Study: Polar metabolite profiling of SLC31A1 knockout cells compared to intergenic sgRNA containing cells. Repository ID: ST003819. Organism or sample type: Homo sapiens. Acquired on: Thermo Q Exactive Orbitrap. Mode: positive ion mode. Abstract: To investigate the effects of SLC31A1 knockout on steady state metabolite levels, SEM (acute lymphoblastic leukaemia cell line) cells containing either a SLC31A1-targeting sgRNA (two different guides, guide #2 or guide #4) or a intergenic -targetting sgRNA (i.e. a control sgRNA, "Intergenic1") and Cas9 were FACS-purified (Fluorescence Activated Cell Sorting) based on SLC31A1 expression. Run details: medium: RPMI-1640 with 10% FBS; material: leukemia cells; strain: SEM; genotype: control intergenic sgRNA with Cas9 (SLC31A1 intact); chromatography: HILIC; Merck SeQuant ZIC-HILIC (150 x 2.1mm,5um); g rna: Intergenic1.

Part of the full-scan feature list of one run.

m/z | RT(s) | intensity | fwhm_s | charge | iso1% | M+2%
112.087 | 211 | 5.4e5 | 13 | - | - | -
218.066 | 211 | 4.4e5 | 23 | - | - | -
148.060 | 211 | 4.3e5 | 14 | - | - | -
376.166 | 211 | 3.1e5 | 17 | - | - | -
442.912 | 211 | 3.0e5 | 32 | - | - | -
268.118 | 211 | 2.6e5 | 30 | - | - | -
185.081 | 212 | 1.9e6 | 21 | - | - | -
185.160 | 212 | 1.7e6 | 26 | 1 | 12 | -
289.065 | 212 | 1.6e6 | 17 | - | - | -
211.088 | 212 | 1.2e6 | 19 | 1 | 21 | -
222.096 | 212 | 8.6e5 | 23 | - | - | -
217.118 | 212 | 5.8e5 | 18 | - | - | -
128.042 | 212 | 4.7e5 | 18 | - | - | -
278.145 | 212 | 3.8e5 | 28 | - | - | -
185.078 | 214 | 1.1e6 | 23 | - | - | -
113.038 | 214 | 9.2e5 | 10 | - | - | -
132.066 | 214 | 7.6e5 | 11 | - | - | -
187.099 | 214 | 6.8e5 | 23 | - | - | -
210.092 | 214 | 4.3e5 | 9 | - | - | -
185.158 | 215 | 1.7e6 | 22 | - | - | -
910.848 | 215 | 7.4e5 | 23 | - | - | -
203.081 | 215 | 6.4e5 | 15 | - | - | -
662.020 | 215 | 5.0e5 | 23 | - | - | -
113.064 | 215 | 5.0e5 | 8 | - | - | -
305.141 | 215 | 4.5e5 | 10 | - | - | -
367.043 | 215 | 4.2e5 | 13 | - | - | -
912.846 | 215 | 3.0e5 | 23 | - | - | -
167.139 | 215 | 2.5e5 | 18 | - | - | -
311.123 | 215 | 2.4e5 | 74 | - | - | -
122.060 | 215 | 2.2e5 | 23 | - | - | -
215.074 | 215 | 2.2e5 | 23 | - | - | -
113.039 | 216 | 1.4e6 | 9 | - | - | -
482.905 | 216 | 1.4e6 | 42 | 1 | 21 | 22
185.076 | 216 | 6.5e5 | 20 | - | - | -
346.070 | 216 | 5.7e5 | 24 | - | - | -
271.109 | 216 | 4.5e5 | 11 | - | - | -
381.020 | 216 | 3.3e5 | 19 | - | - | -
109.040 | 216 | 3.2e5 | 9 | - | - | -
219.097 | 216 | 2.8e5 | 29 | - | - | -
288.107 | 217 | 4.4e5 | 55 | - | - | -
253.082 | 217 | 3.3e5 | 8 | - | - | -
329.043 | 217 | 3.2e5 | 18 | - | - | -
185.112 | 217 | 3.0e5 | 21 | - | - | -
134.060 | 217 | 2.8e5 | 14 | - | - | -
157.078 | 217 | 2.8e5 | 10 | - | - | -
192.066 | 217 | 2.4e5 | 16 | - | - | -
175.054 | 218 | 6.2e5 | 16 | - | - | -
240.106 | 218 | 4.5e5 | 19 | - | - | -
480.949 | 218 | 4.2e5 | 47 | - | - | -
216.019 | 218 | 3.7e5 | 14 | - | - | -
82.052 | 218 | 3.5e5 | 14 | - | - | -
351.025 | 218 | 3.3e5 | 19 | - | - | -
911.851 | 218 | 2.9e5 | 21 | - | - | -
191.048 | 218 | 2.9e5 | 14 | - | - | -
139.067 | 218 | 2.8e5 | 11 | - | - | -
222.076 | 218 | 2.3e5 | 24 | - | - | -
81.045 | 219 | 1.9e6 | 5 | - | - | -
182.045 | 219 | 3.6e5 | 13 | - | - | -
280.081 | 219 | 2.1e5 | 34 | - | - | -
879.878 | 220 | 1.1e6 | 22 | - | - | -
248.076 | 220 | 5.2e5 | 16 | - | - | -
311.033 | 222 | 7.9e5 | 31 | - | - | -
136.063 | 222 | 6.0e5 | 7 | - | - | -
260.113 | 222 | 4.6e5 | 40 | - | - | -
121.040 | 222 | 2.9e5 | 18 | - | - | -
223.071 | 222 | 2.6e5 | 26 | - | - | -
74.096 | 222 | 2.5e5 | 118 | - | - | -
157.061 | 223 | 8.9e5 | 13 | - | - | -
156.077 | 223 | 3.4e5 | 13 | - | - | -
252.086 | 223 | 2.5e5 | 5 | - | - | -
478.953 | 224 | 1.9e6 | 46 | - | - | -
111.055 | 224 | 1.9e6 | 11 | 1 | 6 | -
122.071 | 224 | 9.2e5 | 11 | - | - | -
894.849 | 224 | 4.3e5 | 16 | - | - | -
301.091 | 224 | 2.6e5 | 16 | - | - | -
400.243 | 224 | 2.3e5 | 31 | - | - | -
548.009 | 224 | 2.2e5 | 22 | - | - | -
135.055 | 225 | 7.8e5 | 22 | - | - | -
327.135 | 225 | 5.2e5 | 9 | - | - | -
286.111 | 225 | 2.5e5 | 26 | - | - | -
150.055 | 226 | 1.5e6 | 15 | 1 | 13 | -
150.112 | 226 | 7.8e5 | 16 | - | - | -
905.893 | 226 | 6.4e5 | 21 | 1 | 37 | 44
218.102 | 226 | 5.2e5 | 36 | - | - | -
100.052 | 226 | 3.1e5 | 9 | - | - | -
194.045 | 226 | 3.0e5 | 29 | - | - | -
212.103 | 226 | 2.6e5 | 9 | - | - | -
479.944 | 227 | 1.8e6 | 48 | - | - | -
880.873 | 227 | 1.1e6 | 21 | 1 | 33 | 21
468.903 | 227 | 8.3e5 | 25 | 1 | 23 | -
147.055 | 227 | 8.2e5 | 14 | - | - | -
114.055 | 227 | 7.3e5 | 21 | - | - | -
385.048 | 227 | 2.8e5 | 17 | - | - | -
171.136 | 227 | 2.7e5 | 15 | - | - | -
117.055 | 227 | 2.6e5 | 8 | - | - | -
97.101 | 227 | 2.4e5 | 9 | - | - | -
110.060 | 227 | 2.2e5 | 34 | - | - | -
127.050 | 228 | 1.4e6 | 25 | - | - | -
354.075 | 228 | 8.1e5 | 23 | - | - | -
467.910 | 228 | 7.6e5 | 25 | - | - | -
599.057 | 228 | 6.5e5 | 26 | - | - | -
357.129 | 228 | 5.2e5 | 34 | - | - | -
523.956 | 228 | 5.0e5 | 29 | - | - | -
107.060 | 228 | 4.4e5 | 30 | - | - | -
385.168 | 228 | 3.4e5 | 23 | - | - | -
116.071 | 228 | 3.4e5 | 29 | - | - | -
453.932 | 228 | 2.9e5 | 31 | - | - | -
293.088 | 228 | 2.5e5 | 16 | - | - | -
365.207 | 228 | 2.2e5 | 45 | - | - | -
875.918 | 230 | 1.9e6 | 21 | 1 | 34 | 17
172.074 | 230 | 6.3e5 | 14 | - | - | -
139.039 | 230 | 5.3e5 | 15 | - | - | -
242.113 | 230 | 4.6e5 | 26 | - | - | -
129.066 | 230 | 3.8e5 | 16 | - | - | -
331.147 | 230 | 3.7e5 | 18 | - | - | -
188.063 | 230 | 2.9e5 | 22 | - | - | -
143.087 | 230 | 2.4e5 | 10 | - | - | -
73.065 | 230 | 2.3e5 | 84 | - | - | -
703.572 | 230 | 2.2e5 | 24 | - | - | -
96.044 | 230 | 2.1e5 | 37 | - | - | -
276.107 | 231 | 4.4e5 | 32 | - | - | -
232.118 | 231 | 4.2e5 | 26 | - | - | -
140.058 | 231 | 3.1e5 | 11 | - | - | -
135.102 | 231 | 2.1e5 | 28 | - | - | -
874.923 | 232 | 1.9e6 | 25 | - | - | -
237.048 | 232 | 4.9e5 | 13 | - | - | -
259.092 | 232 | 3.0e5 | 26 | - | - | -
243.050 | 232 | 2.2e5 | 22 | - | - | -
217.082 | 233 | 2.0e6 | 15 | 1 | 10 | -
197.056 | 233 | 1.9e6 | 14 | 1 | 8 | -
231.097 | 233 | 1.5e6 | 23 | - | - | -
215.066 | 233 | 8.0e5 | 14 | - | - | -
187.079 | 233 | 5.7e5 | 18 | - | - | -
134.081 | 233 | 3.9e5 | 14 | - | - | -
212.103 | 233 | 3.7e5 | 16 | - | - | -
374.108 | 233 | 2.1e5 | 28 | - | - | -
452.927 | 234 | 1.7e6 | 28 | - | - | -
189.087 | 234 | 1.6e6 | 16 | 1 | 10 | -
285.108 | 234 | 1.6e6 | 33 | - | - | -
170.092 | 234 | 7.4e5 | 14 | - | - | -
532.015 | 234 | 7.0e5 | 30 | 1 | 24 | -
200.103 | 234 | 5.1e5 | 17 | - | - | -
122.047 | 234 | 2.2e5 | 10 | - | - | -
226.082 | 234 | 2.1e5 | 21 | - | - | -
200.092 | 235 | 1.4e6 | 25 | 1 | 13 | -
229.118 | 235 | 9.7e5 | 21 | - | - | -
446.230 | 235 | 3.9e5 | 23 | - | - | -
256.045 | 235 | 3.5e5 | 20 | - | - | -
111.493 | 235 | 3.2e5 | 44 | - | - | -
254.066 | 235 | 2.5e5 | 38 | - | - | -
262.072 | 235 | 2.2e5 | 6 | - | - | -
328.102 | 235 | 2.1e5 | 50 | - | - | -
234.133 | 236 | 1.1e6 | 29 | 1 | 15 | -
445.732 | 236 | 3.6e5 | 25 | - | - | -
202.107 | 236 | 2.8e5 | 25 | - | - | -
248.113 | 238 | 1.2e6 | 20 | - | - | -
446.010 | 238 | 1.2e6 | 46 | - | - | -
268.081 | 238 | 7.8e5 | 21 | 1 | 14 | -
140.107 | 238 | 5.3e5 | 24 | - | - | -
446.028 | 238 | 3.3e5 | 22 | - | - | -
300.107 | 238 | 3.0e5 | 53 | - | - | -
234.097 | 239 | 1.1e6 | 25 | - | - | -
245.065 | 239 | 7.3e5 | 16 | - | - | -
846.903 | 239 | 4.3e5 | 17 | 1 | 49 | 36
252.086 | 239 | 2.3e5 | 39 | - | - | -
195.076 | 240 | 1.1e6 | 20 | - | - | -
446.019 | 240 | 5.0e5 | 39 | - | - | -
154.050 | 240 | 5.0e5 | 23 | - | - | -
175.060 | 240 | 3.1e5 | 13 | - | - | -
224.103 | 240 | 3.0e5 | 25 | - | - | -
382.070 | 240 | 2.8e5 | 28 | - | - | -
422.977 | 240 | 2.6e5 | 34 | - | - | -
143.154 | 240 | 2.1e5 | 29 | - | - | -
446.003 | 241 | 7.8e5 | 30 | - | - | -
242.102 | 241 | 7.8e5 | 38 | 1 | 15 | -
224.092 | 241 | 4.4e5 | 18 | - | - | -
502.004 | 241 | 2.7e5 | 20 | - | - | -
282.097 | 241 | 2.5e5 | 33 | - | - | -
259.129 | 241 | 2.5e5 | 33 | - | - | -
180.087 | 242 | 1.1e6 | 25 | 1 | 11 | -
230.102 | 242 | 8.0e5 | 30 | - | - | -
445.936 | 242 | 5.5e5 | 38 | - | - | -
283.092 | 242 | 4.3e5 | 21 | - | - | -
262.201 | 242 | 2.5e5 | 23 | - | - | -
256.129 | 242 | 2.2e5 | 50 | - | - | -
104.071 | 243 | 2.0e6 | 9 | - | - | -
227.102 | 243 | 1.5e6 | 26 | 1 | 13 | -
74.060 | 243 | 9.4e5 | 16 | - | - | -
428.951 | 243 | 7.4e5 | 39 | 1 | 15 | -
229.082 | 243 | 5.8e5 | 28 | - | - | -
191.081 | 243 | 5.3e5 | 18 | - | - | -
445.724 | 243 | 4.0e5 | 34 | - | - | -
343.113 | 243 | 3.0e5 | 20 | - | - | -
241.150 | 244 | 6.7e5 | 23 | - | - | -
842.950 | 244 | 4.4e5 | 28 | 1 | 81 | -
168.113 | 244 | 3.0e5 | 29 | - | - | -
230.066 | 246 | 7.1e5 | 22 | 1 | 18 | -
172.097 | 246 | 3.6e5 | 18 | - | - | -
469.201 | 246 | 2.4e5 | 20 | - | - | -
449.968 | 247 | 9.3e5 | 41 | - | - | -
247.082 | 247 | 4.9e5 | 21 | - | - | -
301.103 | 247 | 4.2e5 | 20 | - | - | -
298.092 | 247 | 3.4e5 | 54 | - | - | -
146.081 | 247 | 3.3e5 | 17 | - | - | -
241.082 | 247 | 3.2e5 | 37 | - | - | -
156.077 | 247 | 2.7e5 | 16 | - | - | -
189.123 | 247 | 2.4e5 | 16 | - | - | -
446.235 | 247 | 2.3e5 | 10 | - | - | -
185.044 | 248 | 2.2e6 | 18 | 1 | 9 | -
172.060 | 248 | 7.5e5 | 34 | - | - | -
226.119 | 248 | 7.4e5 | 31 | - | - | -
316.102 | 248 | 3.7e5 | 28 | - | - | -
446.222 | 248 | 3.2e5 | 39 | - | - | -
304.102 | 248 | 2.9e5 | 30 | - | - | -
136.039 | 248 | 2.3e5 | 39 | - | - | -
151.087 | 249 | 3.7e5 | 25 | - | - | -
336.023 | 249 | 3.6e5 | 18 | - | - | -
109.052 | 250 | 2.7e5 | 10 | - | - | -
203.103 | 251 | 1.0e6 | 24 | - | - | -
445.729 | 251 | 3.3e5 | 16 | - | - | -
143.028 | 251 | 2.7e5 | 14 | - | - | -
262.092 | 253 | 7.5e5 | 36 | - | - | -
314.087 | 254 | 1.0e6 | 21 | 1 | 17 | -
126.074 | 254 | 8.0e5 | 5 | - | - | -
173.044 | 254 | 6.3e5 | 14 | - | - | -
217.104 | 254 | 2.8e5 | 8 | - | - | -
175.071 | 255 | 3.9e5 | 16 | - | - | -
73.076 | 257 | 1.5e6 | 5 | - | - | -
112.087 | 257 | 6.7e5 | 6 | - | - | -
97.076 | 257 | 5.9e5 | 7 | - | - | -
143.099 | 257 | 3.8e5 | 7 | - | - | -
179.093 | 257 | 3.3e5 | 7 | - | - | -
290.123 | 257 | 2.2e5 | 60 | - | - | -
143.126 | 258 | 1.3e6 | 13 | - | - | -
187.054 | 258 | 3.0e5 | 18 | - | - | -
841.948 | 259 | 1.2e6 | 30 | - | - | -
143.073 | 259 | 1.0e6 | 10 | - | - | -
132.066 | 259 | 4.7e5 | 17 | - | - | -
446.003 | 261 | 6.9e5 | 13 | - | - | -
134.081 | 261 | 5.5e5 | 16 | - | - | -
96.044 | 261 | 2.4e5 | 21 | - | - | -
266.050 | 261 | 2.4e5 | 14 | - | - | -
80.049 | 261 | 2.2e5 | 17 | - | - | -
221.059 | 262 | 1.0e6 | 15 | - | - | -
107.060 | 262 | 9.8e5 | 9 | 1 | 15 | -
272.113 | 262 | 4.5e5 | 19 | - | - | -
126.068 | 262 | 2.4e5 | 8 | - | - | -
197.092 | 263 | 1.7e6 | 28 | 1 | 13 | -
220.081 | 263 | 1.4e6 | 19 | - | - | -
94.052 | 263 | 4.2e5 | 14 | - | - | -
241.099 | 263 | 4.1e5 | 14 | - | - | -
228.098 | 263 | 4.1e5 | 19 | - | - | -
84.044 | 263 | 3.6e5 | 21 | - | - | -
179.081 | 264 | 1.3e6 | 15 | - | - | -
112.039 | 264 | 1.3e6 | 24 | - | - | -
143.091 | 264 | 7.3e5 | 16 | - | - | -
120.065 | 264 | 6.9e5 | 19 | - | - | -
143.099 | 264 | 4.6e5 | 7 | - | - | -
143.071 | 264 | 4.3e5 | 16 | - | - | -
337.031 | 264 | 4.2e5 | 6 | - | - | -
90.108 | 264 | 2.9e5 | 6 | - | - | -
143.128 | 265 | 1.4e6 | 9 | - | - | -
112.087 | 265 | 1.4e6 | 5 | - | - | -
101.071 | 265 | 1.1e6 | 5 | - | - | -
143.035 | 265 | 9.3e5 | 16 | - | - | -
137.082 | 265 | 8.5e5 | 8 | - | - | -
145.088 | 265 | 7.8e5 | 14 | - | - | -
140.082 | 265 | 7.4e5 | 9 | - | - | -
97.076 | 265 | 6.9e5 | 5 | - | - | -
98.071 | 265 | 6.8e5 | 5 | - | - | -
154.097 | 265 | 5.9e5 | 6 | - | - | -
136.087 | 265 | 5.5e5 | 6 | - | - | -
143.095 | 265 | 5.0e5 | 11 | - | - | -
238.092 | 265 | 4.6e5 | 16 | - | - | -
184.108 | 265 | 3.3e5 | 21 | - | - | -
207.124 | 265 | 3.0e5 | 8 | - | - | -
110.071 | 265 | 2.7e5 | 8 | - | - | -
217.119 | 265 | 2.7e5 | 3 | - | - | -
168.011 | 265 | 2.4e5 | 8 | - | - | -
125.076 | 265 | 2.3e5 | 10 | - | - | -
182.092 | 265 | 2.2e5 | 5 | - | - | -
196.108 | 265 | 2.2e5 | 7 | - | - | -
236.113 | 265 | 2.2e5 | 11 | - | - | -
148.087 | 265 | 2.2e5 | 11 | - | - | -
187.071 | 266 | 7.5e5 | 15 | - | - | -
143.064 | 266 | 3.7e5 | 15 | - | - | -
143.101 | 266 | 3.5e5 | 14 | - | - | -
202.071 | 267 | 1.1e6 | 41 | - | - | -
296.113 | 267 | 3.9e5 | 15 | - | - | -
83.060 | 269 | 2.2e6 | 20 | - | - | -
111.055 | 269 | 1.3e6 | 5 | - | - | -
130.050 | 269 | 9.1e5 | 22 | - | - | -
90.108 | 269 | 3.0e5 | 6 | - | - | -
214.119 | 269 | 2.4e5 | 36 | - | - | -
194.092 | 269 | 2.2e5 | 20 | - | - | -
233.092 | 270 | 6.9e5 | 20 | - | - | -
413.776 | 270 | 2.8e5 | 17 | - | - | -
491.982 | 271 | 6.9e5 | 63 | - | - | -
270.116 | 271 | 6.1e5 | 17 | - | - | -
399.082 | 271 | 3.0e5 | 13 | - | - | -
199.071 | 272 | 7.9e5 | 34 | - | - | -
123.055 | 272 | 3.4e5 | 14 | - | - | -
414.223 | 272 | 2.4e5 | 28 | - | - | -
294.113 | 273 | 7.4e5 | 15 | - | - | -
259.045 | 273 | 3.9e5 | 29 | - | - | -
457.200 | 273 | 3.3e5 | 20 | - | - | -
413.960 | 273 | 2.3e5 | 11 | - | - | -
218.139 | 274 | 9.1e5 | 16 | - | - | -
122.060 | 274 | 5.5e5 | 16 | - | - | -
288.127 | 274 | 5.0e5 | 20 | - | - | -
869.942 | 274 | 2.7e5 | 57 | - | - | -
242.066 | 275 | 4.6e5 | 21 | - | - | -
129.071 | 275 | 2.5e5 | 9 | - | - | -
246.097 | 277 | 1.9e6 | 30 | - | - | -
191.081 | 277 | 6.8e5 | 15 | - | - | -
82.052 | 277 | 2.7e5 | 13 | - | - | -
261.108 | 277 | 2.3e5 | 34 | - | - | -
224.055 | 278 | 1.6e6 | 17 | 1 | 11 | -
205.064 | 278 | 4.5e5 | 13 | - | - | -
244.081 | 279 | 8.7e5 | 39 | - | - | -
130.063 | 279 | 2.6e5 | 10 | - | - | -
247.100 | 280 | 2.2e5 | 40 | - | - | -
141.066 | 281 | 2.0e6 | 17 | - | - | -
112.087 | 281 | 1.3e6 | 10 | - | - | -
101.071 | 281 | 1.2e6 | 6 | - | - | -
477.950 | 281 | 8.2e5 | 6 | - | - | -
164.082 | 281 | 7.9e5 | 13 | 1 | 14 | -
140.082 | 281 | 7.9e5 | 7 | - | - | -
217.082 | 281 | 7.6e5 | 23 | - | - | -
97.076 | 281 | 7.6e5 | 8 | - | - | -
154.097 | 281 | 5.7e5 | 5 | - | - | -
138.066 | 281 | 3.1e5 | 8 | - | - | -
246.116 | 281 | 3.1e5 | 36 | - | - | -
166.097 | 281 | 3.0e5 | 5 | - | - | -
175.098 | 281 | 2.7e5 | 7 | - | - | -
85.076 | 281 | 2.5e5 | 11 | - | - | -
165.113 | 281 | 2.4e5 | 7 | - | - | -
197.056 | 281 | 2.4e5 | 18 | - | - | -
152.082 | 281 | 2.3e5 | 8 | - | - | -
344.097 | 283 | 4.9e5 | 22 | 1 | 22 | -
414.236 | 283 | 3.1e5 | 24 | - | - | -
89.997 | 285 | 1.3e6 | 29 | - | - | -
129.105 | 285 | 8.4e5 | 5 | - | - | -
241.154 | 285 | 4.4e5 | 23 | 1 | 24 | -
135.055 | 285 | 3.2e5 | 17 | - | - | -
113.071 | 286 | 2.2e6 | 5 | - | - | -
120.065 | 286 | 1.9e6 | 6 | - | - | -
158.064 | 286 | 2.2e5 | 16 | - | - | -
299.123 | 287 | 3.0e5 | 22 | - | - | -
200.055 | 288 | 1.6e6 | 38 | 1 | 11 | -
127.039 | 288 | 5.9e5 | 38 | - | - | -
201.077 | 288 | 4.2e5 | 15 | - | - | -
182.045 | 289 | 7.0e5 | 41 | - | - | -
310.128 | 289 | 2.7e5 | 36 | - | - | -
126.101 | 292 | 7.1e5 | 6 | - | - | -
83.060 | 294 | 1.9e6 | 9 | - | - | -
186.087 | 294 | 1.8e6 | 14 | - | - | -
73.076 | 295 | 2.0e6 | 8 | - | - | -
221.113 | 295 | 1.9e6 | 8 | - | - | -
102.055 | 295 | 1.9e6 | 10 | - | - | -
89.997 | 295 | 1.3e6 | 10 | - | - | -
414.034 | 295 | 1.3e6 | 41 | - | - | -
101.071 | 295 | 9.6e5 | 8 | - | - | -
112.087 | 295 | 9.2e5 | 8 | - | - | -
124.087 | 295 | 8.0e5 | 7 | - | - | -
97.076 | 295 | 7.8e5 | 11 | - | - | -
137.082 | 295 | 6.6e5 | 9 | - | - | -
154.097 | 295 | 5.4e5 | 9 | - | - | -
98.071 | 295 | 5.3e5 | 9 | - | - | -
140.082 | 295 | 4.9e5 | 9 | - | - | -
201.097 | 295 | 3.8e5 | 13 | - | - | -
126.066 | 295 | 2.2e5 | 9 | - | - | -
126.101 | 296 | 1.5e6 | 5 | - | - | -
136.063 | 296 | 4.6e5 | 14 | - | - | -
90.108 | 296 | 4.6e5 | 51 | - | - | -
328.139 | 296 | 3.9e5 | 44 | - | - | -
221.092 | 297 | 1.6e6 | 20 | - | - | -
255.043 | 297 | 9.9e5 | 11 | - | - | -
413.968 | 297 | 6.2e5 | 57 | - | - | -
202.107 | 297 | 4.7e5 | 48 | - | - | -
136.087 | 297 | 3.6e5 | 10 | - | - | -
413.789 | 297 | 3.3e5 | 45 | - | - | -
184.097 | 297 | 2.8e5 | 38 | - | - | -
83.060 | 298 | 1.9e6 | 16 | - | - | -
89.997 | 298 | 1.5e6 | 10 | - | - | -
206.045 | 298 | 3.3e5 | 33 | - | - | -
812.976 | 300 | 2.2e6 | 65 | - | - | -
103.500 | 300 | 3.2e5 | 50 | - | - | -
202.084 | 300 | 2.9e5 | 21 | - | - | -
413.952 | 300 | 2.3e5 | 52 | - | - | -
172.106 | 301 | 2.1e6 | 17 | 1 | 4 | -
149.060 | 301 | 1.2e6 | 5 | - | - | -
414.042 | 301 | 4.9e5 | 38 | - | - | -
118.065 | 301 | 4.1e5 | 23 | - | - | -
199.116 | 301 | 2.7e5 | 15 | - | - | -
163.075 | 301 | 2.6e5 | 5 | - | - | -
124.085 | 302 | 5.9e5 | 14 | - | - | -
158.090 | 302 | 4.0e5 | 18 | - | - | -
152.107 | 302 | 2.8e5 | 9 | - | - | -
103.054 | 302 | 2.2e5 | 10 | - | - | -
